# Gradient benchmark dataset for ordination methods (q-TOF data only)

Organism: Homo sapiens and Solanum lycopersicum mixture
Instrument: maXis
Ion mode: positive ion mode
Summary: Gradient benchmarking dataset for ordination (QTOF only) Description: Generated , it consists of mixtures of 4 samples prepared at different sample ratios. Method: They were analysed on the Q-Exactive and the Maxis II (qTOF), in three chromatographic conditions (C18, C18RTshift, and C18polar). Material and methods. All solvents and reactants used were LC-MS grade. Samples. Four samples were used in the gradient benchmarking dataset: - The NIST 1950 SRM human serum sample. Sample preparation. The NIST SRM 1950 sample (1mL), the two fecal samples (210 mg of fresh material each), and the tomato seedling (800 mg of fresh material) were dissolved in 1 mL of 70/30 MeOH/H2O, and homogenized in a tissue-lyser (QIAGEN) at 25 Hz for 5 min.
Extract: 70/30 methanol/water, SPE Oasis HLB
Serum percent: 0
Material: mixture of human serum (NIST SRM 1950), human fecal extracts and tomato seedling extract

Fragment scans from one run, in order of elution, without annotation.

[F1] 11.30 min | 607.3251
# m/z (Th)  abundance %
431.186  4
434.243  2
447.215  3
459.216  5
460.223  12
461.231  13
462.229  4
473.227  3
474.242  3
487.249  6
488.253  2
492.253  4
495.402  4
505.221  7
519.242  4
520.245  3
547.268  100
548.271  39
549.277  6
575.259  9
576.263  4
578.252  5
579.287  7
592.260  2

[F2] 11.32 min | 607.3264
# m/z (Th)  abundance %
431.188  2
447.216  3
459.216  5
460.224  10
461.232  11
462.235  4
473.231  3
487.248  3
492.250  3
505.223  5
519.239  4
520.245  2
547.268  100
548.273  38
549.275  7
575.264  6
576.265  3
578.251  4
579.292  5

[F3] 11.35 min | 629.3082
# m/z (Th)  abundance %
134.978  79
169.023  23
173.132  51
195.094  21
207.136  21
243.213  21
259.206  25
335.257  27
336.270  22
365.310  21
495.405  21
517.392  100
518.385  27
519.394  39
597.250  23

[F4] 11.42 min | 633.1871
# m/z (Th)  abundance %
113.000  23
123.116  18
171.117  49
223.066  74
224.064  63
225.042  37
225.058  37
226.052  27
227.040  21
228.032  16
277.188  23
281.177  24
282.052  19
285.012  53
286.015  30
287.011  40
299.065  55
300.068  23
301.061  54
302.065  18
303.021  18
313.282  22
333.184  18
343.011  17
355.070  61
356.068  70
357.067  100
358.066  51
359.028  21
360.030  22
362.025  21
373.097  27
374.078  17
375.083  18
519.397  67
520.410  35

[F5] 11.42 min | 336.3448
# m/z (Th)  abundance %
98.061  31
105.071  15
109.099  29
133.081  13
151.114  13
154.122  28
168.131  20
184.889  17
263.233  19
280.266  100

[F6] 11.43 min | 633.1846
# m/z (Th)  abundance %
137.061  14
167.054  16
171.117  14
189.125  11
223.064  43
224.064  33
225.047  69
226.045  20
227.042  43
268.000  19
268.995  17
277.179  21
283.046  15
285.009  43
286.008  18
287.007  45
288.007  14
299.063  59
300.064  50
301.063  68
302.061  31
303.058  13
355.070  51
356.070  53
357.069  100
358.068  47
359.032  11
359.067  20
360.031  26
361.025  33
371.100  11
372.104  20
373.104  16
374.097  11
375.086  15
519.402  37

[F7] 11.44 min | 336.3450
# m/z (Th)  abundance %
81.071  7
84.046  11
93.071  9
95.084  33
96.087  16
98.060  31
107.082  9
108.084  7
109.067  10
109.100  35
112.074  16
112.114  7
113.081  8
114.092  9
119.088  17
124.079  8
133.098  10
140.107  10
154.122  47
155.126  11
168.136  21
182.153  18
196.173  8
210.184  11
212.239  18
225.043  9
238.215  11
252.235  8
262.248  12
263.236  16
280.266  100
281.263  16
325.987  9
328.974  11

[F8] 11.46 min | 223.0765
# m/z (Th)  abundance %
102.952  9
132.961  9
141.960  6
155.974  16
162.971  10
164.985  8
169.035  53
171.016  18
177.957  9
187.954  10
191.001  64
192.003  18
193.000  7
195.001  17
196.975  8
207.031  63
208.037  25
209.010  100
210.011  31
211.009  10
213.001  10
214.989  19
216.981  9

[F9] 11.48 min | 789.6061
# m/z (Th)  abundance %
109.103  10
133.102  12
184.073  100
219.174  62
275.200  38
313.281  11
335.261  11
337.278  73
349.246  10
357.278  14
358.287  20
359.284  12
397.272  96
398.273  14
415.283  92
416.285  36
433.250  10
433.294  15
434.300  10
611.470  18
787.498  10

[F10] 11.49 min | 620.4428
# m/z (Th)  abundance %
125.991  3
245.940  3
247.932  3
267.944  2
269.935  4
287.949  4
289.942  6
290.928  4
291.941  3
329.958  4
331.956  11
351.959  7
352.944  2
353.959  4
371.971  2
373.964  3
391.977  3
393.971  17
395.967  4
411.981  3
413.977  12
415.973  10
455.989  16
457.985  7
475.995  17
477.989  35
478.982  3
540.006  100
541.013  7
558.015  35
559.017  2

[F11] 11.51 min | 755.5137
# m/z (Th)  abundance %
81.067  6
121.102  9
135.118  14
146.979  6
184.074  100
243.078  6
306.282  8
337.265  6
373.207  7
374.198  7
468.374  7
469.270  9
491.263  58
492.272  11
505.285  31
506.275  8
627.457  8
629.435  35
630.424  13
753.492  6
753.534  6

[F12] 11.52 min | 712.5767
# m/z (Th)  abundance %
94.068  7
105.036  5
111.068  5
133.050  5
133.104  5
161.136  7
197.098  6
231.213  20
237.226  5
243.062  5
243.209  7
248.241  9
249.248  5
260.202  9
260.236  100
261.240  32
262.257  5
275.200  7
278.246  28
279.251  9
304.232  6
304.263  9
321.250  5
505.395  8
514.459  17
515.478  6
532.459  23
534.475  5
597.468  10
598.479  5

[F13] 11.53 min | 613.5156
# m/z (Th)  abundance %
105.069  20
107.085  28
109.100  17
119.085  21
121.101  24
131.086  14
135.118  32
145.102  13
147.118  35
149.129  15
150.136  14
159.118  26
161.133  22
163.148  22
171.116  16
173.132  29
175.146  19
187.147  18
241.190  14
243.213  12
259.205  38
261.222  77
262.225  13
287.240  14
301.252  12
319.224  13
333.242  17
335.260  100
336.263  12
337.243  12
337.273  23
338.273  12
355.293  13
521.424  18
595.474  30
596.477  21

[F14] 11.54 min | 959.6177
# m/z (Th)  abundance %
335.257  6
336.261  9
347.100  6
519.298  7
681.267  8
681.343  100
682.348  42
683.350  11
797.511  7
798.510  10

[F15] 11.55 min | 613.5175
# m/z (Th)  abundance %
95.086  15
105.069  15
107.084  23
109.100  32
119.085  19
121.100  28
123.116  17
131.084  15
133.100  35
135.116  34
145.100  21
147.116  27
149.133  26
159.117  28
161.132  31
163.148  18
173.132  32
175.146  17
185.133  14
187.146  20
201.163  16
213.163  15
241.194  21
243.210  18
259.206  42
260.211  16
261.221  65
299.239  20
317.251  14
333.241  15
335.259  100
336.261  23
337.276  37
521.437  18
539.447  20
595.468  38

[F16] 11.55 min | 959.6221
# m/z (Th)  abundance %
335.258  7
519.292  6
681.346  100
682.350  35
683.358  6
797.515  13
798.526  6

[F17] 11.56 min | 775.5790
# m/z (Th)  abundance %
109.102  5
121.101  7
131.085  5
133.102  4
135.115  7
147.117  10
149.134  4
157.102  5
159.117  10
161.133  7
163.146  4
173.132  12
183.118  4
184.071  5
185.131  4
187.147  5
243.213  6
259.205  10
261.222  32
262.224  8
301.219  9
303.230  5
313.218  5
317.246  5
333.243  6
335.258  100
336.264  23
337.268  6
341.246  4
369.243  11
387.250  5
405.265  4
595.470  7
613.481  12
614.482  7
651.455  4

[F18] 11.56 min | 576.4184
# m/z (Th)  abundance %
93.070  18
97.101  19
133.088  27
145.103  17
177.109  37
243.133  21
283.186  19
289.163  35
317.181  20
347.141  27
391.182  19
403.210  34
421.249  19
455.335  22
459.296  21
461.357  20
537.307  100
538.323  32
557.477  19
570.603  18

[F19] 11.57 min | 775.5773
# m/z (Th)  abundance %
95.085  8
107.086  7
109.100  13
119.083  5
121.101  8
123.115  5
131.085  5
133.099  5
135.116  10
145.100  7
147.117  7
149.131  10
159.116  10
161.133  7
163.148  5
173.133  8
187.148  7
199.149  5
243.212  7
259.208  8
261.222  34
262.228  5
303.233  6
315.232  5
333.246  5
335.258  100
336.261  28
337.269  8
351.236  6
369.241  6
387.251  5
405.268  5
461.288  5
595.468  6
613.484  15
614.483  10

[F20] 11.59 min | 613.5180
# m/z (Th)  abundance %
93.069  17
95.085  31
105.070  15
107.085  21
109.101  35
119.085  23
121.101  31
123.116  19
131.085  20
133.101  30
135.116  40
145.101  27
147.117  36
149.132  31
159.116  41
161.132  31
163.148  24
173.133  41
175.148  23
177.163  14
185.133  18
187.149  28
189.165  16
199.147  14
201.162  17
243.212  15
259.205  45
261.221  67
333.243  22
335.258  100
336.261  24
337.275  36
521.434  28
539.444  23
595.472  54
596.472  18

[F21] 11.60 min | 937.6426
# m/z (Th)  abundance %
105.070  3
107.087  4
109.101  5
123.111  3
133.103  5
135.114  5
145.047  4
145.103  4
149.131  3
161.133  7
163.061  4
173.135  4
187.114  3
241.195  4
259.203  6
261.222  21
262.223  4
263.235  3
269.181  3
279.233  4
291.233  3
333.242  4
335.258  100
336.261  23
337.274  10
351.235  4
369.242  6
387.255  4
405.261  7
461.290  5
479.303  6
497.308  6
595.469  6
613.479  11
614.484  5
757.529  9

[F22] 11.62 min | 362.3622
# m/z (Th)  abundance %
93.070  62
95.088  100
96.078  29
98.098  20
99.064  46
105.073  25
109.100  73
110.065  20
110.109  25
112.075  22
123.119  20
126.093  32
128.106  30
131.083  29
135.111  19
140.105  28
142.123  38
149.097  25
150.096  19
152.108  39
154.120  30
166.122  58
168.138  32
180.138  24
182.152  28
196.173  34
224.205  24
250.217  21
268.299  27
271.251  19
278.248  29
289.260  31
290.262  30
306.279  59
334.300  20
334.359  23

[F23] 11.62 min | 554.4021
# m/z (Th)  abundance %
125.095  62
142.940  71
145.102  58
157.102  74
159.117  70
173.137  56
177.111  100
223.154  68
273.170  56
296.291  68
375.200  88
377.224  53
525.277  64

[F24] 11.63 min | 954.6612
# m/z (Th)  abundance %
107.087  2
121.103  5
123.117  3
127.042  2
131.085  2
133.101  2
135.113  2
147.120  4
149.133  2
163.060  3
163.146  4
165.129  3
187.152  3
199.149  2
203.180  3
233.231  3
241.193  3
243.211  5
259.212  5
261.156  2
261.218  22
262.217  3
269.218  2
317.247  3
333.242  9
335.258  100
336.265  15
337.270  14
595.469  12
596.468  6
613.482  17
614.484  9
681.332  11
682.352  3
715.309  3
797.515  3

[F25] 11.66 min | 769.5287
# m/z (Th)  abundance %
137.057  9
184.072  100
185.071  8
189.091  7
194.123  10
195.002  14
243.092  7
249.185  10
295.193  10
313.271  8
342.283  9
357.289  16
463.269  10
489.243  15
519.294  13
599.422  18
767.472  78

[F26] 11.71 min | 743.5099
# m/z (Th)  abundance %
107.082  13
135.118  21
147.119  14
173.127  16
179.089  8
184.039  16
184.072  100
185.136  12
211.144  9
231.178  9
233.188  11
275.203  8
283.123  8
307.227  26
307.285  9
308.227  11
309.240  10
333.236  14
337.273  19
491.261  77
491.379  11
492.271  17
493.284  30
494.281  9
571.469  15
572.467  11
619.458  9
629.442  11

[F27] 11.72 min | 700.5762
# m/z (Th)  abundance %
97.102  3
119.089  4
148.122  3
162.129  3
184.072  10
189.119  4
219.215  6
220.212  5
231.219  9
233.224  4
236.236  17
237.242  5
248.238  100
249.210  4
249.242  26
250.253  9
251.257  4
258.240  6
262.252  55
263.261  7
264.273  4
266.247  13
272.262  7
278.218  3
280.263  6
404.285  3
461.176  4
490.457  8
491.466  4
502.464  16
503.459  6
504.477  6
520.465  9
521.477  7
682.534  3
683.534  7

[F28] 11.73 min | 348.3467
# m/z (Th)  abundance %
79.055  45
84.081  38
109.063  35
112.078  41
124.109  39
138.091  100
166.123  66
171.048  35
264.238  50

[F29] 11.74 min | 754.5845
# m/z (Th)  abundance %
115.080  25
184.073  100
313.274  30
335.253  28
337.273  43
342.280  74
343.298  37
627.459  50
628.456  39
643.444  25
645.466  24
752.531  43

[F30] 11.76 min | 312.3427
# m/z (Th)  abundance %
102.077  38
102.091  100
123.084  40
186.179  37
218.872  50
